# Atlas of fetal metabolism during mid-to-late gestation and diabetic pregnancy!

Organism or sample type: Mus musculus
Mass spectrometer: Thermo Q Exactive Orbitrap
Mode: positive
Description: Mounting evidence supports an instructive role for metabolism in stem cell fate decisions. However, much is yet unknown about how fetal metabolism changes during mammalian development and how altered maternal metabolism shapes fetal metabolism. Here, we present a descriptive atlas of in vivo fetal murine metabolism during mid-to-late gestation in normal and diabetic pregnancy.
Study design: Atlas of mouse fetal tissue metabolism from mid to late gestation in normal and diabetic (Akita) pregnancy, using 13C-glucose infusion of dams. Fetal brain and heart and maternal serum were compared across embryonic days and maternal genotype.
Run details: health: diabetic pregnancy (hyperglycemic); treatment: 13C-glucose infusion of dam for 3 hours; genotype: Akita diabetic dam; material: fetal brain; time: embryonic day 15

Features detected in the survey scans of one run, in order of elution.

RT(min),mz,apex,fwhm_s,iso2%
4.75,392.147,2.4e4,29,-
4.75,190.117,1.6e4,16,-
4.80,150.010,2.2e5,13,-
4.80,130.050,1.8e5,50,-
4.80,118.080,1.5e5,19,-
4.80,150.051,1.2e5,13,-
4.80,150.038,1.0e5,25,-
4.80,292.149,5.7e4,37,-
4.80,132.113,5.7e4,47,-
4.80,172.040,4.6e4,16,-
4.80,321.201,4.3e4,19,-
4.80,227.042,3.4e4,25,-
4.80,118.113,2.7e4,22,-
4.80,74.097,1.9e4,189,-
4.80,97.992,1.6e4,25,-
4.85,132.060,2.2e5,25,-
4.85,118.092,1.9e5,31,-
4.85,118.095,1.7e5,31,-
4.85,235.164,1.6e5,25,-
4.85,118.076,1.4e5,31,-
4.85,193.094,1.3e5,76,-
4.85,291.069,1.3e5,22,-
4.85,338.137,9.9e4,19,-
4.85,205.119,8.5e4,22,-
4.85,217.117,8.0e4,38,-
4.85,252.162,7.3e4,28,-
4.85,388.188,7.0e4,25,-
4.85,307.043,6.6e4,19,-
4.85,418.137,5.4e4,16,-
4.85,400.181,5.2e4,19,-
4.85,194.022,4.7e4,19,-
4.85,227.113,3.1e4,34,-
4.85,170.042,2.9e4,16,-
4.85,336.191,2.7e4,25,-
4.85,250.091,2.2e4,25,-
4.85,184.063,2.1e4,31,-
4.91,118.104,1.9e5,15,-
4.91,150.077,1.4e5,31,-
4.91,119.092,8.8e4,31,-
4.91,102.055,5.1e4,28,-
4.91,150.083,4.7e4,28,-
4.91,150.035,4.4e4,19,-
4.91,286.158,3.9e4,37,-
4.91,150.032,3.6e4,25,-
4.91,405.157,3.2e4,19,-
4.91,288.191,3.2e4,31,-
4.91,320.163,2.3e4,15,-
4.91,354.132,2.2e4,22,-
4.96,243.052,1.9e5,22,-
4.96,118.078,1.7e5,18,-
4.96,118.093,1.3e5,25,-
4.96,136.042,1.1e5,25,-
4.96,341.134,1.0e5,22,-
4.96,132.065,8.3e4,56,-
4.96,280.138,7.9e4,44,-
4.96,205.173,7.4e4,28,-
4.96,176.139,5.2e4,31,-
4.96,354.147,4.7e4,15,-
4.96,249.060,4.6e4,19,-
4.96,150.047,4.4e4,25,-
4.96,106.050,4.4e4,25,-
4.96,188.139,3.0e4,22,-
4.96,416.026,2.7e4,44,-
4.96,110.072,1.6e4,28,-
5.01,213.123,2.2e5,81,-
5.01,118.068,1.5e5,22,-
5.01,119.016,1.2e5,25,-
5.01,152.047,1.0e5,182,-
5.01,205.107,6.9e4,22,-
5.01,336.175,4.7e4,25,-
5.01,393.175,4.6e4,18,-
5.01,176.128,4.3e4,62,-
5.01,201.087,3.8e4,40,-
5.01,431.167,3.2e4,12,-
5.01,235.092,1.5e4,15,-
5.06,150.009,1.9e5,28,-
5.06,144.080,1.6e5,25,-
5.06,118.103,1.5e5,34,-
5.06,473.176,1.5e5,19,-
5.06,159.091,1.1e5,28,-
5.06,118.065,9.7e4,15,-
5.06,132.143,7.3e4,9,-
5.06,375.201,5.5e4,25,-
5.06,129.066,4.3e4,31,-
5.06,372.150,2.9e4,37,-
5.06,401.246,2.4e4,53,-
5.11,205.082,1.4e5,34,-
5.11,147.076,8.5e4,34,-
5.11,170.060,6.9e4,25,-
5.11,212.179,6.8e4,19,-
5.11,308.159,6.1e4,25,-
5.11,443.227,4.6e4,25,-
5.11,205.105,4.5e4,25,-
5.11,409.171,3.7e4,18,-
5.11,182.048,3.6e4,22,-
5.11,138.099,3.3e4,15,-
5.11,143.072,2.7e4,18,-
5.11,207.088,2.4e4,22,-
5.11,205.110,1.9e4,12,-
5.11,188.042,1.8e4,15,-
5.16,146.081,1.0e5,28,-
5.16,184.071,7.0e4,25,-
5.16,111.055,5.7e4,196,-
5.16,150.039,5.5e4,16,-
5.16,191.055,4.8e4,25,-
5.16,423.182,4.2e4,91,-
5.16,139.050,3.4e4,28,-
5.16,410.122,3.0e4,15,-
5.16,232.117,3.0e4,40,-
5.16,208.092,2.9e4,28,-
5.16,244.117,2.8e4,145,-
5.16,201.023,2.2e4,19,-
5.16,436.118,2.0e4,15,-
5.21,434.121,2.3e5,25,-
5.21,245.160,1.7e5,31,-
5.21,261.144,1.4e5,31,-
5.21,239.007,7.8e4,25,-
5.21,295.128,5.6e4,25,-
5.21,261.084,5.0e4,19,-
5.21,406.180,3.6e4,38,-
5.21,483.118,3.4e4,19,-
5.21,645.103,2.7e4,19,-
5.21,329.004,2.6e4,46,-
5.21,176.037,2.5e4,19,-
5.21,656.146,2.4e4,19,-
5.21,230.113,2.3e4,40,-
5.21,141.113,2.3e4,49,-
5.21,135.066,2.1e4,40,-
5.21,412.138,2.1e4,19,-
5.21,224.185,2.0e4,50,-
5.21,257.123,2.0e4,40,-
5.21,308.144,2.0e4,22,-
5.21,174.076,1.4e4,34,-
5.27,401.096,2.0e5,16,-
5.27,138.012,7.0e4,25,-
5.27,279.029,6.6e4,19,-
5.27,327.007,6.5e4,40,-
5.27,301.010,5.9e4,28,-
5.27,445.059,5.8e4,25,-
5.27,371.156,5.6e4,19,-
5.27,199.063,3.3e4,28,-
5.27,322.051,3.1e4,19,-
5.27,104.042,2.8e4,43,-
5.27,501.054,2.6e4,12,-
5.27,420.196,2.5e4,31,-
5.27,101.060,2.3e4,13,-
5.27,456.102,2.1e4,31,-
5.27,429.244,2.1e4,37,-
5.27,325.159,2.1e4,22,-
5.27,261.180,2.1e4,12,-
5.27,431.063,2.1e4,16,-
5.27,186.123,2.0e4,46,-
5.27,512.097,2.0e4,16,-
5.27,192.086,1.7e4,37,-
5.27,353.190,1.6e4,37,-
5.27,199.169,1.5e4,31,-
5.27,180.159,1.5e4,34,-
5.32,444.136,2.0e5,18,-
5.32,224.112,1.4e5,34,-
5.32,164.091,1.1e5,75,-
5.32,197.058,7.3e4,28,-
5.32,348.140,6.9e4,15,-
5.32,245.015,6.9e4,31,-
5.32,192.050,6.1e4,37,-
5.32,217.154,6.1e4,25,-
5.32,278.134,4.6e4,18,-
5.32,359.183,4.4e4,22,-
5.32,139.017,4.3e4,85,-
5.32,448.181,4.3e4,15,-
5.32,306.165,3.6e4,12,-
5.32,243.990,3.1e4,18,-
5.32,119.070,2.9e4,25,-
5.32,201.082,2.7e4,19,-
5.32,227.069,2.7e4,37,-
5.32,404.984,2.5e4,31,-
5.32,234.096,2.1e4,22,-
5.32,171.137,1.9e4,34,-
5.32,148.048,1.8e4,15,-
5.32,394.180,1.5e4,25,-
5.37,455.179,2.1e5,22,11
5.37,212.111,1.0e5,28,-
5.37,158.044,8.4e4,25,-
5.37,216.097,8.3e4,25,-
5.37,197.053,6.1e4,25,-
5.37,188.128,5.6e4,47,-
5.37,266.123,5.3e4,34,-
5.37,203.102,5.2e4,53,-
5.37,278.122,5.0e4,22,-
5.37,138.097,4.4e4,28,-
5.37,396.107,4.3e4,15,-
5.37,245.089,3.2e4,25,-
5.37,260.069,2.9e4,25,-
5.37,466.118,2.6e4,15,-
5.37,238.128,2.4e4,22,-
5.37,282.082,2.3e4,22,-
5.37,146.027,2.3e4,28,-
5.37,380.190,2.1e4,56,-
5.37,216.029,2.0e4,31,-
5.37,104.082,2.0e4,34,-
5.37,159.065,1.9e4,18,-
5.37,322.160,1.9e4,12,-
5.37,437.042,1.8e4,15,-
5.37,391.180,1.7e4,15,-
5.37,274.175,1.6e4,28,-
5.37,180.101,1.5e4,22,-
5.37,155.106,1.3e4,28,-
5.42,212.084,1.3e5,66,-
5.42,212.105,1.2e5,62,-
5.42,292.149,1.2e5,18,-
5.42,217.068,1.2e5,28,14
5.42,204.086,9.1e4,40,-
5.42,215.094,6.3e4,53,-
5.42,339.175,4.8e4,22,-
5.42,212.081,4.6e4,53,-
5.42,238.074,4.4e4,22,-
5.42,212.116,4.0e4,44,-
5.42,422.103,3.3e4,22,-
5.42,177.086,2.9e4,28,-
5.42,192.159,2.9e4,15,-
5.42,235.117,2.8e4,50,-
5.42,212.078,2.7e4,37,-
5.42,212.122,2.5e4,44,-
5.42,284.142,1.6e4,12,-
5.47,330.130,2.0e5,18,-
5.47,356.217,1.5e5,25,-
5.47,212.059,1.3e5,15,-
5.47,266.074,1.2e5,31,-
5.47,212.015,1.0e5,25,-
5.47,312.164,5.9e4,22,-
5.47,127.050,5.3e4,25,-
5.47,218.113,5.2e4,28,-
5.47,130.080,4.1e4,9,-
5.47,155.010,4.0e4,22,-
5.47,164.073,3.4e4,22,-
5.47,282.048,2.9e4,25,-
5.47,182.102,2.2e4,18,-
5.47,319.112,2.0e4,22,-
5.47,104.059,1.9e4,15,-
5.47,203.183,1.5e4,22,-
5.52,130.046,1.6e5,22,-
5.52,130.069,9.6e4,25,-
5.52,378.131,7.9e4,28,-
5.52,304.149,7.3e4,22,-
5.52,73.085,5.0e4,22,-
5.52,244.079,4.8e4,31,-
5.52,212.053,4.1e4,44,-
5.52,334.175,3.7e4,15,-
5.52,500.295,3.5e4,22,-
5.52,152.037,2.8e4,25,-
5.52,102.091,2.3e4,192,-
5.52,272.088,2.3e4,15,-
5.52,186.076,2.0e4,31,-
5.52,435.207,1.9e4,18,-
5.52,400.113,1.8e4,15,-
5.52,213.015,1.4e4,18,-
5.57,267.058,2.3e5,25,-
5.57,130.125,1.8e5,28,-
5.57,194.102,1.7e5,28,23
5.57,130.101,1.6e5,19,-
5.57,373.170,1.5e5,19,-
5.57,212.063,1.2e5,25,-
5.57,244.110,9.6e4,22,-
5.57,368.217,6.3e4,22,-
5.57,300.191,5.6e4,22,-
5.57,245.076,4.8e4,25,-
5.57,212.108,3.8e4,40,-
5.57,351.175,3.5e4,19,-
5.57,130.106,3.4e4,16,-
5.57,130.075,2.9e4,16,-
5.57,162.050,2.9e4,16,-
5.57,288.202,2.6e4,22,-
5.57,130.095,2.6e4,16,-
5.57,196.063,2.3e4,18,-
5.57,395.141,2.3e4,12,-
5.57,283.031,2.1e4,16,-
5.57,133.079,1.8e4,28,-
5.57,189.148,1.7e4,40,-
5.57,477.160,1.4e4,12,-
5.63,84.081,1.8e5,22,-
5.63,212.130,1.1e5,25,-
5.63,281.135,1.0e5,19,-
5.63,118.069,9.0e4,13,-
5.63,269.135,5.4e4,16,-
5.63,352.170,4.3e4,16,-
5.63,170.116,4.3e4,32,-
5.63,259.164,4.2e4,19,-
5.63,170.069,3.4e4,19,-
5.63,200.121,3.2e4,19,-
5.63,364.170,2.9e4,13,-
5.63,478.144,2.8e4,16,-
5.63,235.092,2.6e4,19,-
5.63,413.176,2.3e4,13,-
5.63,174.050,2.2e4,13,-
5.63,384.178,2.1e4,22,-
5.63,168.065,1.2e4,28,-
5.68,70.065,1.9e5,13,-
5.68,130.103,1.4e5,19,-
5.68,212.127,1.4e5,47,-
5.68,130.090,8.1e4,19,-
5.68,212.103,7.4e4,62,-
5.68,244.128,6.1e4,32,-
5.68,171.089,4.5e4,28,-
5.68,257.073,4.3e4,28,-
5.68,188.091,3.1e4,47,-
5.68,145.097,2.1e4,16,-
5.73,166.072,1.8e5,25,-
5.73,359.155,9.2e4,19,-
5.73,216.122,5.9e4,35,-
5.73,337.159,4.7e4,25,-
5.73,170.151,4.1e4,32,-
5.73,152.068,3.7e4,19,-
5.73,215.138,3.6e4,59,-
5.73,170.066,2.7e4,16,-
5.73,146.165,1.9e4,22,-
5.79,117.108,1.9e5,16,-
5.79,245.149,1.7e5,19,-
5.79,121.087,1.6e5,19,-
5.79,118.112,1.3e5,37,-
5.79,786.161,5.5e4,25,-
5.79,316.114,5.0e4,25,-
5.79,90.055,3.3e4,25,-
5.79,256.048,3.3e4,13,-
5.79,350.154,3.2e4,16,-
5.79,290.268,2.3e4,41,-
5.84,354.201,1.5e5,28,-
5.84,267.119,1.2e5,19,-
5.84,130.082,8.6e4,25,-
5.84,160.034,8.2e4,28,-
5.84,381.178,5.2e4,22,-
5.84,224.058,3.8e4,19,-
5.84,155.042,3.5e4,19,-
5.84,331.170,2.8e4,28,-
5.89,231.170,1.2e5,16,-
5.89,253.115,9.6e4,19,-
5.89,154.026,8.6e4,22,-
5.89,498.279,7.1e4,19,-
5.89,119.074,7.0e4,25,-
5.89,409.124,7.0e4,22,-
5.89,123.040,6.0e4,106,-
5.89,136.021,5.9e4,182,-
5.89,119.095,5.5e4,19,-
5.89,211.105,4.0e4,19,-
5.89,245.106,3.9e4,28,-
5.89,152.070,3.7e4,22,-
5.89,217.118,3.4e4,19,-
5.89,207.123,2.7e4,62,-
5.94,387.141,1.7e5,19,-
5.94,160.096,1.4e5,29,-
5.94,235.147,1.3e5,19,-
5.94,147.044,1.1e5,19,-
5.94,219.133,9.7e4,44,-
5.94,309.147,9.6e4,25,-
5.94,254.123,9.5e4,22,-
5.94,157.097,8.8e4,50,-
5.94,182.145,5.5e4,13,-
5.94,225.086,5.0e4,16,-
5.94,182.107,3.7e4,16,-
5.94,284.098,3.6e4,16,-
5.94,195.122,3.2e4,32,-
5.94,190.049,2.7e4,62,-
6.00,198.088,1.9e5,19,-
6.00,116.107,1.5e5,16,-
6.00,350.100,1.5e5,19,-
6.00,286.175,1.2e5,31,-
6.00,123.044,7.7e4,16,-
6.00,204.063,7.3e4,19,-
6.00,371.112,7.3e4,19,-
6.00,226.044,7.0e4,25,-
6.00,330.167,6.3e4,40,-
6.00,231.094,4.5e4,22,-
6.00,220.036,3.9e4,18,-
6.05,158.092,1.4e5,21,-
6.05,212.130,7.8e4,15,-
6.05,297.143,6.9e4,19,-
6.05,174.148,4.7e4,19,-
6.05,70.081,2.1e4,19,-
6.10,229.154,1.9e5,24,-
6.10,188.035,1.1e5,22,-
6.10,369.212,6.2e4,21,-
6.10,176.091,4.9e4,28,-
6.15,200.058,2.0e5,21,-
6.15,162.157,7.0e4,12,-
6.15,160.160,6.8e4,22,-
6.15,120.102,6.0e4,15,-
6.15,326.013,5.5e4,18,-
6.20,273.122,1.8e5,18,-
6.20,250.144,1.2e5,21,-
6.20,411.145,7.5e4,15,-
6.20,85.028,3.3e4,24,-
6.25,213.063,1.8e5,15,-
6.25,105.074,1.7e5,18,-
6.25,255.154,1.5e5,22,-
6.25,203.139,1.3e5,28,-
6.25,407.109,6.0e4,16,-
6.25,102.091,5.6e4,34,-
6.25,165.113,5.1e4,24,-
6.25,247.128,4.6e4,38,-
6.25,154.044,4.0e4,147,-
6.25,270.119,3.2e4,31,-
6.30,160.126,1.9e5,22,-
